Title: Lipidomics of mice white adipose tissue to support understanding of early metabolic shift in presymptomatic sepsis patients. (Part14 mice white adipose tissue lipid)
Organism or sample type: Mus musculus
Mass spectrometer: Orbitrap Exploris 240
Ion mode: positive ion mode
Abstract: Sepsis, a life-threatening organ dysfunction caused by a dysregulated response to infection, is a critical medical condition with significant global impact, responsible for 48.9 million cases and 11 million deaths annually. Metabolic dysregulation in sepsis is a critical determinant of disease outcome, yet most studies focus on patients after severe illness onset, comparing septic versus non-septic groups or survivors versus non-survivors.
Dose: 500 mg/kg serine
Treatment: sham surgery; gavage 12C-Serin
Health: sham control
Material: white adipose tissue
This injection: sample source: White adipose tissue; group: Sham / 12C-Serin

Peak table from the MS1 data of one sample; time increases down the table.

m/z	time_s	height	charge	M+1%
628.192	384	1.7e6	1	56
954.242	384	1.0e6	1	87
878.162	384	7.3e5	-	-
733.207	384	5.3e5	1	49
864.226	384	5.4e6	1	75
857.129	384	1.3e6	1	77
554.176	384	1.2e6	-	-
681.473	384	7.7e5	1	56
940.228	385	2.8e6	1	84
841.154	385	1.8e6	-	-
450.431	385	1.2e6	1	37
843.152	385	1.1e6	1	55
933.127	385	6.0e5	1	87
986.216	386	3.5e6	1	88
726.531	386	2.0e6	1	40
740.546	386	1.2e6	1	41
730.208	386	2.3e6	1	65
1014.248	386	9.8e5	1	81
648.254	387	1.2e6	-	-
910.219	387	1.0e6	-	-
560.903	388	8.7e5	2	61
649.256	388	8.0e5	1	53
714.507	388	1.7e6	1	46
911.218	389	9.7e5	-	-
648.146	389	6.9e5	-	-
654.247	389	3.2e6	1	63
647.145	389	9.3e5	-	-
653.123	389	6.0e5	-	-
524.149	389	5.6e5	-	-
668.262	389	5.5e5	-	-
649.144	389	5.4e5	1	46
519.139	390	3.0e6	1	53
522.151	390	1.4e6	-	-
788.232	390	1.4e6	1	61
743.173	390	9.4e5	-	-
523.151	390	8.9e5	-	-
878.242	390	8.0e5	-	-
744.175	390	7.8e5	-	-
804.264	390	6.4e5	-	-
802.247	390	6.3e5	1	64
745.174	390	6.3e5	-	-
805.261	390	5.6e5	-	-
672.241	391	9.0e5	-	-
824.171	391	5.3e5	-	-
803.161	391	1.8e6	-	-
832.294	391	5.2e5	-	-
893.258	392	3.4e6	1	71
670.240	392	2.2e6	-	-
892.257	393	3.6e6	-	-
717.229	393	1.1e6	-	-
842.198	393	1.0e6	-	-
1064.213	393	6.5e5	-	-
747.259	393	3.9e6	-	-
726.141	393	3.8e6	-	-
593.158	393	2.9e6	1	52
771.139	393	1.2e6	1	46
523.098	394	1.4e6	1	48
671.241	394	1.4e6	-	-
360.363	394	5.7e5	-	-
203.086	395	2.8e6	-	-
727.235	395	1.8e6	-	-
684.202	395	1.6e6	-	-
359.028	395	1.4e6	-	-
418.995	395	9.7e5	-	-
718.229	395	9.5e5	1	47
596.221	395	8.1e5	-	-
749.256	395	7.9e5	-	-
239.095	395	7.3e5	-	-
221.084	395	6.0e5	-	-
724.143	395	8.3e6	-	-
709.168	395	8.0e6	-	-
653.144	395	6.5e6	1	42
655.195	395	5.1e6	1	51
759.277	395	4.4e6	1	65
475.003	395	4.2e6	1	48
703.149	395	3.4e6	-	-
612.164	395	3.3e6	1	42
769.140	395	2.6e6	1	74
704.147	395	2.5e6	1	42
791.121	395	8.5e5	-	-
400.985	395	7.8e5	-	-
851.307	395	7.7e5	-	-
746.220	395	7.0e5	-	-
712.166	395	6.7e5	-	-
225.043	395	5.9e5	-	-
1063.216	396	6.0e5	-	-
747.220	396	5.7e5	-	-
725.141	397	7.2e6	-	-
758.276	397	5.4e6	-	-
489.056	397	6.2e5	-	-
716.229	397	1.8e6	-	-
748.259	397	1.4e6	-	-
798.158	397	7.4e5	-	-
710.167	398	3.5e6	1	44
727.141	398	1.7e6	1	44
618.154	398	6.6e5	-	-
753.162	398	5.8e5	-	-
556.174	398	5.4e5	-	-
429.089	398	5.2e5	-	-
817.213	398	5.0e5	-	-
735.242	399	1.3e6	-	-
659.491	399	1.1e6	2	81
969.261	399	3.6e6	-	-
971.259	399	1.8e6	-	-
917.198	399	1.2e6	-	-
439.997	399	5.2e5	-	-
756.553	400	6.9e5	-	-
376.395	400	5.4e5	-	-
570.547	401	1.7e6	1	34
892.301	401	9.8e5	-	-
759.587	402	3.9e6	1	43
742.561	402	1.1e6	1	60
630.193	402	8.9e5	1	46
369.352	403	3.4e6	1	28
972.164	403	8.7e5	1	86
893.303	403	7.2e5	1	83
986.216	404	2.1e6	1	94
1000.268	405	4.6e6	1	92
878.284	405	3.3e6	-	-
880.284	405	2.6e6	-	-
1014.252	405	6.0e5	1	78
882.283	405	5.8e5	1	50
703.575	407	6.5e6	1	45
864.230	407	3.5e6	1	76
943.227	407	1.8e6	-	-
892.255	408	1.7e6	1	83
841.154	408	9.7e5	1	84
580.192	408	9.4e5	1	49
520.225	409	3.1e6	1	46
801.162	409	1.8e6	1	79
878.244	409	1.0e6	-	-
879.243	409	9.3e5	1	75
857.129	409	8.4e5	1	85
640.231	410	7.5e6	1	64
893.191	410	1.2e6	1	84
940.228	413	3.9e6	1	80
740.522	413	1.5e6	1	47
806.569	414	3.1e6	1	49
944.226	414	9.4e5	-	-
972.257	414	8.5e5	-	-
910.218	415	4.5e6	1	90
968.259	415	3.7e6	-	-
970.259	415	3.0e6	-	-
916.194	415	2.9e6	-	-
954.244	415	1.7e6	1	89
933.126	415	1.1e6	1	90
917.151	415	8.7e5	1	87
812.323	417	2.0e6	1	74
1220.199	418	7.7e5	1	104
1164.137	418	2.3e6	1	104
760.201	420	5.0e6	1	72
788.233	420	1.1e6	1	77
1016.247	420	7.8e5	-	-
939.253	420	7.0e5	-	-
986.216	422	5.1e6	1	90
1001.269	422	2.5e6	1	84
875.181	422	9.0e5	1	80
967.280	422	6.7e5	-	-
938.253	422	6.5e5	-	-
1000.268	423	2.4e6	-	-
1042.278	423	1.5e6	1	97
1014.247	423	8.6e5	1	93
1074.287	423	1.3e6	1	100
966.279	423	6.5e5	-	-
738.647	424	6.2e6	1	42
580.192	426	7.4e5	1	53
686.219	427	6.1e6	1	63
224.128	429	1.0e6	-	-
820.169	429	6.9e5	-	-
821.167	429	5.9e5	1	73
896.164	429	5.1e5	1	86
747.188	429	1.5e6	1	63
1060.231	429	8.4e5	1	85
804.265	429	5.5e5	-	-
970.186	429	5.1e5	1	95
731.242	431	8.3e5	-	-
801.324	431	6.5e6	1	69
629.195	431	1.5e6	-	-
759.279	431	1.1e6	-	-
357.067	431	7.6e5	-	-
864.231	431	7.2e5	-	-
361.025	431	5.7e5	-	-
787.314	432	4.8e6	-	-
788.308	432	4.3e6	-	-
652.147	432	1.2e6	1	63
268.978	432	1.0e6	-	-
785.285	433	1.7e6	-	-
749.216	433	1.4e6	1	54
729.236	433	1.1e6	-	-
225.043	433	8.6e5	-	-
745.192	433	4.7e6	-	-
429.089	433	4.7e6	1	37
746.190	433	4.2e6	-	-
355.070	433	4.0e6	1	26
359.029	433	3.1e6	1	33
203.086	433	2.5e6	-	-
771.275	433	2.2e6	-	-
790.300	433	1.1e6	-	-
684.204	433	9.2e5	-	-
909.311	433	8.4e5	-	-
